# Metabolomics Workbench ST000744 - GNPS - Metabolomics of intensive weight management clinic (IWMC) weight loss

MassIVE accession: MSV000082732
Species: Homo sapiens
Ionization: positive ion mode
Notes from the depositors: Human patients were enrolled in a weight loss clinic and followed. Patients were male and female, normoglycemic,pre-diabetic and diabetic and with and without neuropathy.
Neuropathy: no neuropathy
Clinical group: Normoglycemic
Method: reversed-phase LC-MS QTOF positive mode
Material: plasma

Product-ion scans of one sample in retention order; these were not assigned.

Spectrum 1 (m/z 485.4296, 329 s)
485.436 <100%> 59.063 <25%> 468.377 <4%> 432.449 <3%> 426.330 <3%> 467.343 <1%>

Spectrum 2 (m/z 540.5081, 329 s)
540.505 <100%> 59.062 <20%> 523.456 <7%> 523.393 <6%> 523.428 <6%> 505.455 <6%> 505.387 <4%> 491.467 <4%> 463.377 <4%> 253.117 <4%>

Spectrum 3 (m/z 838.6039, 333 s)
780.549 <100%> 838.601 <38%> 184.072 <11%> 753.512 <6%>

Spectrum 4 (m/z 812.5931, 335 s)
754.537 <100%> 812.590 <53%> 184.072 <12%> 752.517 <3%> 627.528 <3%>

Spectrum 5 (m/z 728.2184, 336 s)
184.073 <100%> 219.174 <41%> 185.078 <16%>

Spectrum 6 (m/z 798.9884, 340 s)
184.073 <100%> 391.282 <95%> 781.580 <24%> 759.395 <24%> 739.584 <24%> 149.023 <21%> 778.555 <16%> 614.513 <11%> 794.517 <8%> 613.475 <7%>

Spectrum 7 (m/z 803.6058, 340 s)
219.174 <100%> 220.177 <81%> 786.532 <35%> 221.180 <21%> 744.461 <21%> 620.472 <18%> 730.469 <5%> 184.073 <3%>

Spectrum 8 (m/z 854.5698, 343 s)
854.565 <100%> 577.518 <16%> 184.073 <11%> 837.548 <2%> 836.613 <2%> 795.479 <1%> 671.491 <1%> 794.497 <1%>

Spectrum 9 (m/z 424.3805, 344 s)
424.376 <100%> 172.096 <22%> 407.397 <11%> 239.151 <7%> 407.329 <7%> 149.024 <6%> 90.018 <3%> 373.760 <3%> 177.114 <2%> 323.237 <2%>

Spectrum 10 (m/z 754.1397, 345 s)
184.073 <100%> 726.560 <26%> 704.579 <23%> 725.559 <19%> 727.569 <15%> 705.575 <9%> 703.563 <7%> 703.590 <7%> 744.464 <6%> 185.077 <6%>

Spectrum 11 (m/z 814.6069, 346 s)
756.554 <100%> 814.600 <30%> 184.073 <11%>

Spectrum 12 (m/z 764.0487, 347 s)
725.559 <100%> 764.049 <57%> 705.592 <33%> 666.491 <22%> 705.568 <21%> 184.073 <21%> 743.460 <17%> 542.485 <13%> 704.589 <11%> 726.552 <7%>

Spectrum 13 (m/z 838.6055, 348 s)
780.554 <100%> 838.608 <20%> 184.073 <10%>

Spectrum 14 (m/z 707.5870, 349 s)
707.585 <100%> 184.073 <16%> 186.077 <12%> 185.075 <8%> 187.080 <3%> 689.575 <1%> 705.323 <1%> 125.000 <1%> 705.600 <1%>

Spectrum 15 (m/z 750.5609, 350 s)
750.554 <100%> 703.578 <21%> 184.074 <17%>

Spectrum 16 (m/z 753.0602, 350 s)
725.555 <100%> 703.575 <82%> 184.073 <44%> 743.463 <22%> 666.480 <19%> 619.462 <13%> 542.491 <11%> 726.557 <6%> 704.565 <4%>

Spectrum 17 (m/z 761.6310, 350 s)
703.573 <100%> 184.073 <20%> 761.622 <20%>

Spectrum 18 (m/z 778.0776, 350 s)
719.466 <100%> 595.468 <100%> 757.548 <50%> 184.071 <41%> 758.555 <30%> 756.553 <24%> 726.577 <23%> 756.522 <17%> 725.538 <16%> 146.983 <16%>

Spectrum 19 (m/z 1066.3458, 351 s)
703.571 <100%> 1066.349 <77%> 725.555 <64%> 704.576 <57%> 726.559 <41%> 184.072 <17%> 666.484 <8%> 667.490 <6%> 705.594 <4%>

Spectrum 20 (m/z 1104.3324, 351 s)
703.576 <100%> 725.557 <97%> 1104.329 <95%> 802.534 <19%> 726.560 <17%> 666.486 <16%> 184.073 <16%> 780.549 <14%> 704.593 <8%> 727.583 <5%>

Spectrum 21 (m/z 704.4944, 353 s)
184.073 <100%> 185.076 <44%> 686.568 <14%> 702.330 <7%> 125.000 <6%>

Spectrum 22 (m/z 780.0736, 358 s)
184.073 <100%> 596.474 <10%> 720.466 <10%> 597.475 <4%> 721.464 <4%> 778.066 <3%>

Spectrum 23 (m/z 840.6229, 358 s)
782.569 <100%> 840.614 <31%> 184.073 <11%>

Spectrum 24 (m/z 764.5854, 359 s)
623.503 <100%> 706.535 <28%> 184.073 <17%> 337.274 <8%> 579.530 <4%>

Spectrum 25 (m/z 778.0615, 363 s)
732.549 <100%> 184.072 <19%> 727.570 <6%>

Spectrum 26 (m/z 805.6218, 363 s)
805.620 <100%> 184.073 <33%> 746.479 <4%> 622.493 <3%> 782.572 <3%> 803.989 <1%>

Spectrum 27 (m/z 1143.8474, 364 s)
727.573 <100%> 754.532 <86%> 1143.847 <77%> 828.556 <50%> 727.599 <43%> 728.588 <21%> 828.584 <18%> 725.574 <17%> 681.453 <16%> 727.531 <14%>

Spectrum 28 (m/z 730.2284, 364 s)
184.073 <100%> 185.076 <14%> 712.585 <3%>

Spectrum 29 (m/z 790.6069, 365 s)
732.551 <100%> 184.072 <20%> 649.515 <6%> 605.544 <4%>

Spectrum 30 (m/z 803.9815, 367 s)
783.573 <100%> 184.073 <83%> 782.570 <81%> 784.580 <37%> 745.479 <28%> 621.486 <24%> 185.076 <11%> 599.507 <3%>

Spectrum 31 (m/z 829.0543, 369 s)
770.481 <100%> 645.484 <80%> 646.489 <74%> 769.478 <70%> 184.074 <11%> 770.558 <9%> 623.502 <9%> 624.503 <8%> 146.981 <6%> 513.247 <5%>

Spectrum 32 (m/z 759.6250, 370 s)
184.072 <100%> 185.075 <42%> 757.149 <17%> 125.000 <10%> 184.962 <5%> 497.341 <4%> 86.097 <4%> 496.337 <3%>

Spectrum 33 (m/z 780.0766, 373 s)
759.572 <100%> 758.567 <71%> 721.479 <64%> 597.482 <53%> 184.073 <50%> 760.572 <49%> 575.505 <12%> 185.075 <6%> 146.980 <5%>

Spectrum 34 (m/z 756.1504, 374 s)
184.073 <100%> 185.074 <7%> 125.002 <5%>

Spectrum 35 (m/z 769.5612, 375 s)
758.570 <100%> 184.072 <23%> 721.475 <13%> 597.485 <11%> 580.541 <9%> 759.571 <5%> 760.569 <3%>

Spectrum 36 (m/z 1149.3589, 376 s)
758.570 <100%> 780.553 <99%> 781.556 <92%> 759.574 <72%> 782.563 <48%> 760.578 <16%> 184.073 <13%> 722.477 <7%> 597.488 <3%>

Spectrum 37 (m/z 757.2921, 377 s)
184.073 <100%> 185.077 <13%>

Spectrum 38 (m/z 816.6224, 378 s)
758.570 <100%> 816.614 <30%> 184.073 <13%>

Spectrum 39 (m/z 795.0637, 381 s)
784.582 <100%> 184.073 <75%> 780.549 <52%> 785.586 <49%> 795.066 <45%> 786.593 <36%> 781.553 <35%> 758.573 <34%> 782.568 <23%> 759.569 <19%>

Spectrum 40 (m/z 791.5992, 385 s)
606.553 <100%> 184.073 <49%> 650.520 <28%> 605.552 <13%> 185.076 <8%>

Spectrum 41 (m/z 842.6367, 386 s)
784.584 <100%> 842.638 <21%> 184.073 <10%>

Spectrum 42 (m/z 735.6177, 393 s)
184.073 <100%> 185.076 <39%> 733.225 <8%> 125.000 <5%>

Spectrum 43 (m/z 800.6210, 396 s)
800.611 <100%> 742.574 <36%> 184.073 <15%> 185.076 <2%> 768.599 <1%>

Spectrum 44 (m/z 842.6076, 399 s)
842.601 <100%> 784.582 <27%> 184.074 <11%> 657.568 <3%> 782.569 <2%> 504.346 <1%> 478.334 <1%>

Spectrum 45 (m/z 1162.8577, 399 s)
1162.857 <100%> 782.565 <97%> 783.566 <47%> 760.578 <13%> 723.503 <9%> 770.587 <6%> 769.587 <5%> 599.503 <4%> 805.602 <4%> 600.489 <4%>

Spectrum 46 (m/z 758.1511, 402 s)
184.073 <100%> 185.075 <7%>

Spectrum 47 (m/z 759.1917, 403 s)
184.073 <100%> 185.076 <18%>

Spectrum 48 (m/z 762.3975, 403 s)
184.072 <100%> 185.075 <52%> 186.077 <25%> 760.158 <10%> 124.999 <5%>

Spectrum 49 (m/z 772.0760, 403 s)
184.072 <100%> 760.588 <34%> 761.588 <31%> 185.076 <11%> 772.073 <10%> 729.486 <4%> 124.999 <4%> 762.582 <3%>

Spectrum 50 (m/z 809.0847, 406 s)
184.073 <100%> 750.509 <13%> 749.509 <10%> 626.522 <10%> 625.517 <9%> 760.585 <4%> 791.647 <4%> 786.600 <3%> 604.536 <3%> 603.537 <3%>

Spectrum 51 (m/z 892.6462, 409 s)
834.597 <100%> 184.070 <8%> 832.567 <7%> 810.599 <6%> 627.522 <5%> 526.314 <5%> 810.576 <4%> 707.574 <4%> 526.344 <3%> 506.344 <3%>

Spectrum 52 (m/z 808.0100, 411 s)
787.607 <100%> 749.508 <84%> 786.601 <83%> 625.517 <62%> 184.072 <62%> 788.608 <35%> 603.540 <15%> 185.078 <7%> 146.981 <5%>

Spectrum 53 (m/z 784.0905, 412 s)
184.073 <100%> 185.075 <5%> 124.999 <4%>

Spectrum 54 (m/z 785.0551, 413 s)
184.073 <100%> 185.076 <9%> 761.587 <3%> 124.999 <3%>

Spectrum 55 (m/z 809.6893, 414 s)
184.073 <100%> 750.511 <26%> 626.519 <17%> 791.642 <5%> 604.537 <5%> 786.597 <5%> 807.059 <4%> 625.520 <4%> 749.506 <3%>

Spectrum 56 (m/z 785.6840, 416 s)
184.073 <100%> 185.076 <5%>

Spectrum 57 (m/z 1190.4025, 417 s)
786.603 <100%> 808.581 <93%> 787.600 <26%> 184.073 <8%> 809.570 <7%> 788.595 <7%> 749.505 <6%> 788.630 <4%> 810.572 <3%>

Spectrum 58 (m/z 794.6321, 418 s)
653.551 <100%> 184.073 <58%>

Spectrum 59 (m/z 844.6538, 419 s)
786.602 <100%> 844.650 <26%> 184.073 <11%>

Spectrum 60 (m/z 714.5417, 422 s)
714.549 <100%> 337.275 <27%> 378.273 <19%> 551.507 <18%> 573.528 <13%> 551.477 <5%> 441.334 <4%> 441.315 <3%> 427.303 <3%> 313.279 <2%>

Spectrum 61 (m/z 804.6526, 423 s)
746.607 <100%> 804.652 <33%> 184.072 <15%> 385.277 <4%>

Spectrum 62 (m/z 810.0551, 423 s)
184.073 <100%>

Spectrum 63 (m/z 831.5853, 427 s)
773.624 <100%> 184.073 <50%> 535.528 <27%> 467.362 <18%> 534.528 <15%> 648.565 <14%> 552.542 <13%> 185.076 <12%> 553.551 <11%> 772.584 <10%>

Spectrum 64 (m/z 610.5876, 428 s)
610.589 <100%> 59.063 <15%> 575.496 <10%> 534.531 <3%> 593.506 <3%> 312.264 <2%> 338.277 <2%> 339.280 <2%> 264.267 <1%> 313.268 <1%>

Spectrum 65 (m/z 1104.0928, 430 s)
534.524 <100%> 552.535 <41%> 264.268 <8%> 516.515 <5%>

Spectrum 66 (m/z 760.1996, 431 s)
184.073 <100%> 185.076 <19%> 742.629 <6%> 125.000 <4%>

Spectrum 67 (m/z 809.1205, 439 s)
749.566 <100%> 184.072 <93%> 625.572 <78%> 750.566 <50%> 748.558 <28%> 809.111 <27%> 624.561 <16%> 626.591 <12%> 788.611 <11%> 185.077 <11%>

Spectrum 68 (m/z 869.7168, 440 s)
811.669 <100%> 869.717 <25%> 184.073 <15%> 811.595 <6%>

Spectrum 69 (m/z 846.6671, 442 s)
788.618 <100%> 184.074 <12%>

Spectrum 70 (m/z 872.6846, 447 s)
814.633 <100%> 184.073 <12%>

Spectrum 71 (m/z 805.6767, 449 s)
184.072 <100%> 747.618 <25%> 622.500 <14%> 746.487 <13%> 746.585 <11%> 803.076 <9%> 414.301 <7%> 622.615 <7%> 185.077 <7%> 664.581 <7%>

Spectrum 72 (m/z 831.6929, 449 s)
831.690 <100%> 773.652 <28%> 184.073 <19%>

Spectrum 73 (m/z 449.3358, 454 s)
449.341 <100%> 59.062 <61%> 419.317 <28%> 419.296 <14%> 410.316 <6%> 419.816 <6%> 262.255 <4%> 162.950 <4%> 222.026 <3%> 420.318 <3%>

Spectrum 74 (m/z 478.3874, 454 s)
88.113 <100%> 478.384 <82%> 396.420 <13%>

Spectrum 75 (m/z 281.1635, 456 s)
151.028 <100%> 150.026 <83%> 149.023 <60%> 281.164 <21%> 207.094 <15%> 206.089 <10%> 205.084 <5%> 122.031 <4%> 123.033 <4%> 121.028 <3%>

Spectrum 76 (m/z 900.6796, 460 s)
900.677 <100%> 813.685 <41%> 184.073 <11%> 842.646 <6%> 815.675 <2%> 815.720 <2%> 602.362 <2%> 829.710 <1%>

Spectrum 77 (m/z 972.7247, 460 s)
954.727 <100%> 630.619 <94%> 648.636 <15%> 612.609 <14%> 264.267 <12%> 810.662 <5%> 792.670 <5%> 912.629 <4%> 789.670 <3%> 912.662 <3%>

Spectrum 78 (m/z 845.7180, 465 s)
787.668 <100%> 845.717 <24%> 184.073 <16%>

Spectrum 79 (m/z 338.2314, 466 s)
59.062 <100%> 60.066 <18%> 60.082 <17%> 149.024 <12%> 279.150 <9%> 321.321 <7%> 280.096 <5%> 321.281 <4%> 279.168 <4%>

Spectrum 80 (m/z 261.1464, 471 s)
98.978 <100%> 140.999 <26%> 177.060 <22%> 159.038 <21%>

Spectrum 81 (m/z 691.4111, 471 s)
413.264 <100%> 691.417 <30%> 301.140 <29%>

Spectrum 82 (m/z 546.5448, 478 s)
546.542 <100%> 151.097 <20%> 89.058 <6%> 333.297 <5%> 529.385 <5%> 347.315 <5%> 280.299 <4%> 133.082 <3%> 354.315 <2%> 529.340 <2%>

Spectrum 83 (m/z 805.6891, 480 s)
805.693 <100%> 184.073 <10%> 185.077 <5%> 186.076 <5%> 622.493 <3%> 746.473 <3%> 414.268 <2%> 415.282 <2%> 143.153 <2%> 306.284 <1%>

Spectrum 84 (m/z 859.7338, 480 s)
801.683 <100%> 859.725 <28%> 184.072 <15%>

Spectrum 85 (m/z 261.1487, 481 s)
159.030 <100%> 140.006 <75%> 98.974 <61%> 160.039 <24%> 141.002 <23%> 220.092 <19%> 201.055 <18%> 159.995 <16%> 160.006 <16%> 158.997 <16%>

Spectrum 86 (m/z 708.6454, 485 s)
88.113 <100%> 602.583 <33%> 607.401 <29%> 430.252 <24%> 620.607 <22%> 603.582 <20%> 621.587 <18%> 621.606 <18%> 708.637 <14%> 663.464 <13%>

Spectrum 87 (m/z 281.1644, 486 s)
151.028 <100%> 150.026 <84%> 149.023 <60%> 281.165 <25%> 207.090 <18%> 206.089 <6%> 205.085 <4%>

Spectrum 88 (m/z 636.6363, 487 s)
636.634 <100%> 618.615 <71%> 264.266 <26%> 601.523 <12%> 339.289 <11%> 337.277 <8%> 59.063 <8%> 282.281 <7%> 619.519 <6%> 250.251 <3%>

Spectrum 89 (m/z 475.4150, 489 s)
419.344 <100%> 149.059 <65%> 107.048 <27%> 167.067 <25%> 163.109 <13%> 88.111 <7%> 59.061 <5%>

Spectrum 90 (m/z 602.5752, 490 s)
602.579 <100%> 283.260 <92%> 311.296 <45%> 585.552 <31%> 567.531 <16%> 269.251 <9%> 262.249 <8%> 297.286 <5%>

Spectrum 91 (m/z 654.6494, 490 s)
654.642 <100%> 636.626 <11%> 59.063 <9%> 581.260 <6%> 581.221 <5%> 637.305 <3%> 637.597 <3%> 125.087 <1%>

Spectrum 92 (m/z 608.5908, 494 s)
590.585 <100%> 236.238 <24%> 250.253 <12%> 572.575 <7%> 254.248 <3%>

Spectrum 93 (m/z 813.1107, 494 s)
184.073 <100%> 794.696 <16%> 788.630 <10%> 628.534 <10%> 632.623 <9%> 810.659 <8%> 185.075 <6%> 795.672 <6%> 795.715 <5%> 278.297 <4%>

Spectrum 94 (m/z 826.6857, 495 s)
826.674 <100%> 815.697 <91%> 184.073 <20%> 778.606 <16%> 816.708 <10%> 654.615 <9%>

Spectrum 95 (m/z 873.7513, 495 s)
815.700 <100%> 873.753 <20%> 184.074 <13%>

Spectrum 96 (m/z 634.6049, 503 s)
616.598 <100%> 634.612 <75%> 262.253 <28%> 264.268 <10%> 617.419 <9%> 598.577 <5%> 280.261 <5%> 250.252 <4%> 248.240 <3%> 598.600 <3%>

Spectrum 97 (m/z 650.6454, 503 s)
632.619 <100%> 650.637 <63%> 264.269 <16%> 265.270 <12%> 614.615 <7%> 266.273 <6%> 614.587 <3%>

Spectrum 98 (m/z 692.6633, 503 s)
692.664 <100%> 414.269 <87%> 413.264 <64%> 301.141 <27%> 302.143 <23%> 674.627 <5%> 59.063 <4%>

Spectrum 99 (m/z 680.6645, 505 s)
680.664 <100%> 663.453 <57%> 607.390 <18%> 59.063 <15%> 551.328 <11%> 495.265 <10%> 604.606 <5%> 575.502 <2%> 439.206 <2%>

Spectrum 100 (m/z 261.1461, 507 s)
98.975 <100%> 140.001 <37%> 141.003 <20%> 99.979 <17%> 107.075 <11%> 226.110 <10%> 200.058 <10%> 141.014 <8%> 88.114 <6%> 54.988 <5%>
